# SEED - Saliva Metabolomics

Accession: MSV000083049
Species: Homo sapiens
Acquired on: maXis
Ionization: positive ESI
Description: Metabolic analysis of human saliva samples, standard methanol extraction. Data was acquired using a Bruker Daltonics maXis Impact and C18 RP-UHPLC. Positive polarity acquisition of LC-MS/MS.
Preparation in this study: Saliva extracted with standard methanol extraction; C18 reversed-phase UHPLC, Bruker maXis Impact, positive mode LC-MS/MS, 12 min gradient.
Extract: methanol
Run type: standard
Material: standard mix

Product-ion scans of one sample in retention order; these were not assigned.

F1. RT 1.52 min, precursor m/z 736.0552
>30% | 644.010
10-30% | 115.036; 645.011
<10% | 135.003; 646.011

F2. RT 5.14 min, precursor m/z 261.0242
>30% | 131.002; 149.012
10-30% | 167.024
<10% | 98.976; 100.991; 112.992; 166.980; 223.052

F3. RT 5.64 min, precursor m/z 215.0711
>30% | 184.113; 212.107
10-30% | 185.117
<10% | 84.999; 97.993; 103.007; 129.071; 153.072; 156.082; 167.074; 182.097; 183.105; 186.124; 213.111

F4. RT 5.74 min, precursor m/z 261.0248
>30% | 131.003; 149.013
10-30% | 112.991; 166.980; 167.024
<10% | 98.976; 100.990; 150.019; 223.050

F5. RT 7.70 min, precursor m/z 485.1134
>30% | 485.113
<10% | 132.987; 301.066

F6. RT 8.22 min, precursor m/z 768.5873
>30% | 184.074
10-30% | 146.982; 709.516; 768.589
<10% | 185.078; 279.269; 308.295; 361.270; 459.245; 563.548; 564.539; 585.520; 707.500; 710.521; 766.570

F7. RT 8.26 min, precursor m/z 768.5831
>30% | 184.074
10-30% | 709.518; 768.580
<10% | 146.984; 185.076; 308.295; 361.274; 563.539; 585.522; 707.503; 708.505; 710.518; 711.516; 766.576

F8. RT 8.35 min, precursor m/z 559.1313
>30% | 559.131
<10% | 80.948; 223.067; 224.065; 225.050; 227.045; 281.049; 285.012; 287.010; 299.061; 301.061; 302.049; 355.067; 356.071; 357.066; 358.059; 373.101

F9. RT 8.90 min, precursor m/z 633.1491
>30% | 633.150
<10% | 223.067; 224.065; 225.062; 267.003; 268.002; 285.011; 287.008; 299.064; 300.068; 301.060; 343.017; 355.072; 356.074; 357.070; 358.071; 361.027; 373.101

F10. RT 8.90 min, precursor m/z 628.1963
>30% | 223.064; 285.012; 299.064; 355.071; 356.071
10-30% | 224.066; 225.044; 267.000; 281.052; 300.062; 341.019; 357.070; 359.030; 371.102
<10% | 286.010; 301.060; 360.028; 372.103

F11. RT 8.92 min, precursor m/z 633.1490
>30% | 633.151
<10% | 149.048; 223.066; 224.067; 225.055; 227.040; 267.000; 268.004; 269.000; 283.049; 285.013; 287.009; 301.063; 355.070; 356.070; 357.067; 361.030; 373.072

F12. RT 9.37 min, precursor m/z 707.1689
>30% | 707.168
<10% | 184.074; 223.065; 267.000; 281.052; 283.045; 285.013; 301.059; 355.069; 356.073; 357.071; 359.027; 360.030; 361.026; 371.104; 373.096; 374.098; 431.089

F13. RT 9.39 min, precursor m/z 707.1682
>30% | 707.168
10-30% | 184.074
<10% | 73.047; 167.055; 223.064; 225.061; 281.049; 285.009; 301.063; 355.071; 356.072; 357.071; 358.067; 359.032; 359.069; 361.026; 373.097; 431.090

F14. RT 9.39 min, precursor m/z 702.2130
>30% | 184.076; 223.064; 299.062; 355.071; 356.071; 359.030
10-30% | 266.998; 281.051; 285.011; 313.276; 341.015; 342.021; 357.068; 360.035; 361.023; 371.103; 429.092
<10% | 225.045

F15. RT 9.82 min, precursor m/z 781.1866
>30% | 184.074; 781.189
<10% | 146.982; 185.079; 223.063; 299.062; 300.064; 301.061; 341.015; 355.070; 356.071; 357.072; 358.069; 359.030; 360.030; 373.103; 597.482; 721.477

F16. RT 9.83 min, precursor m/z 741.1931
>30% | 184.074; 299.065
10-30% | 149.044; 239.096; 281.052; 308.296; 337.276; 339.288; 341.020; 359.029; 605.547
<10% | 147.065; 221.087; 282.281; 310.313; 355.072; 361.271; 415.038

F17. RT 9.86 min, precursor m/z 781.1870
>30% | 184.074
10-30% | 781.187
<10% | 125.000; 146.983; 185.077; 577.519; 597.486; 721.477; 722.486

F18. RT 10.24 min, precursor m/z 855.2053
>30% | 355.071; 357.068; 855.205
10-30% | 223.065; 299.065; 356.072; 359.029; 361.026; 371.101; 373.100; 431.086
<10% | 281.051; 285.011; 300.065; 358.067; 360.032; 372.103; 429.090

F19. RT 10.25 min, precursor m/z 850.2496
>30% | 299.063; 355.072; 356.073; 371.102
10-30% | 223.065; 281.051; 285.011; 341.019; 357.070; 359.029; 360.032; 372.105; 429.090; 445.120
<10% | 267.001; 297.083; 373.092; 430.094

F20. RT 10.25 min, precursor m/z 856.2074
>30% | 856.204
10-30% | 355.070; 356.072; 357.072; 373.100; 431.089
<10% | 223.065; 285.013; 287.010; 299.066; 301.059; 358.070; 359.026; 360.035; 361.027; 371.100; 372.101; 430.093

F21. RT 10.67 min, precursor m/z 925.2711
>30% | 355.071; 356.071; 371.102; 429.089
10-30% | 223.065; 281.054; 285.010; 299.063; 341.020; 357.069; 359.031; 372.103; 373.100; 430.089; 445.122
<10% | 297.087; 360.029; 431.092

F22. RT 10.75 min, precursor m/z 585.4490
>30% | 585.450
<10% | 80.949; 206.892; 308.294; 529.381

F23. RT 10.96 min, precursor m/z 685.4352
>30% | 685.435

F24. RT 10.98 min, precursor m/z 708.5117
>30% | 495.268; 496.271; 551.329; 552.334; 607.388; 608.397; 663.452; 664.457
10-30% | 439.205; 609.393
<10% | 383.137; 497.273; 553.333; 665.461; 666.451; 706.526

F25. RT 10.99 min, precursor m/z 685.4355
>30% | 685.435

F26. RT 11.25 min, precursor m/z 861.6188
>30% | 861.615
<10% | 90.973; 309.277

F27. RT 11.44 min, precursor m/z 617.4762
>30% | 559.518
10-30% | 560.520
<10% | 477.985; 540.010; 561.521; 615.574; 617.472

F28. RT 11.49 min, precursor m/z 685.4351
>30% | 685.434
10-30% | 559.522
<10% | 123.045; 163.074; 682.582; 683.624

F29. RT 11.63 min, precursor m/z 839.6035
>30% | 839.601
<10% | 216.926; 309.282

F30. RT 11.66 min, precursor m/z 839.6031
>30% | 839.604
<10% | 309.285; 310.288

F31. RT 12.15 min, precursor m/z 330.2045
>30% | 124.088; 165.115
10-30% | 148.089; 166.097; 200.856; 207.125; 218.870; 230.140
<10% | 83.062; 91.054; 125.071; 167.127; 189.111; 231.125; 240.270; 258.865; 292.065
